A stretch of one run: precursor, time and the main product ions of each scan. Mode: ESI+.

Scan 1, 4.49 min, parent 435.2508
105.034 ... 424
131.086 ... 363
147.078 ... 409
236.079 ... 363
245.138 ... 545
272.063 ... 379
351.216 ... 379
357.199 ... 424
415.288 ... 379
433.255 ... 999

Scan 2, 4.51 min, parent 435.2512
120.078 ... 175
176.078 ... 156
196.061 ... 156
227.130 ... 227
245.133 ... 260
247.054 ... 195
340.112 ... 175
399.235 ... 214
400.232 ... 247
433.254 ... 999

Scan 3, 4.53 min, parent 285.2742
93.071 ... 74
163.147 ... 76
167.151 ... 82
205.190 ... 88
211.006 ... 76
214.079 ... 79
240.231 ... 999
241.233 ... 215
262.108 ... 76
283.150 ... 96

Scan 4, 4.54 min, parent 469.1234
109.062 ... 456
125.059 ... 473
181.030 ... 456
181.127 ... 473
193.116 ... 561
200.969 ... 438
261.109 ... 648
353.186 ... 456
466.243 ... 543
467.264 ... 999

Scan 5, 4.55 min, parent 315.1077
105.032 ... 340
109.069 ... 57
123.077 ... 55
149.057 ... 999
150.061 ... 201
169.126 ... 59
177.090 ... 71
184.133 ... 52
199.130 ... 55
313.156 ... 59

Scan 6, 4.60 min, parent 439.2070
177.093 ... 312
190.127 ... 312
227.137 ... 387
305.149 ... 312
374.027 ... 312
421.259 ... 337
423.225 ... 337
436.273 ... 999
437.197 ... 362
437.247 ... 637

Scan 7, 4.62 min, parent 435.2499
161.130 ... 365
227.128 ... 884
229.145 ... 605
245.139 ... 557
246.136 ... 327
399.233 ... 999
400.244 ... 519
433.180 ... 615
433.218 ... 557
433.259 ... 644

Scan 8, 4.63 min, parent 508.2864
101.059 ... 187
111.043 ... 161
201.110 ... 256
273.168 ... 999
274.171 ... 191
401.214 ... 725
402.219 ... 303
473.272 ... 737
474.276 ... 265
491.279 ... 135

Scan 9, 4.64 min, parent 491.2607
101.057 ... 58
111.043 ... 185
201.110 ... 281
273.168 ... 999
274.170 ... 171
401.214 ... 670
402.218 ... 187
403.219 ... 86
473.272 ... 466
474.276 ... 107

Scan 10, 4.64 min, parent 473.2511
111.042 ... 768
201.111 ... 999
245.137 ... 813
255.157 ... 371
273.164 ... 429
283.153 ... 442
401.213 ... 922
402.214 ... 410
453.234 ... 474
471.335 ... 307

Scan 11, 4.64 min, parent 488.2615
101.059 ... 56
111.042 ... 199
201.109 ... 277
273.168 ... 999
274.172 ... 66
401.215 ... 838
402.217 ... 133
436.319 ... 45
473.272 ... 564
474.276 ... 56

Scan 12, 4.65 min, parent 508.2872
101.059 ... 79
111.043 ... 157
201.109 ... 228
273.169 ... 999
274.171 ... 147
401.215 ... 684
402.219 ... 158
473.271 ... 746
474.275 ... 229
491.284 ... 180

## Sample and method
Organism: Homo sapiens
Instrument: maXis
Material: skin swab
Dataset: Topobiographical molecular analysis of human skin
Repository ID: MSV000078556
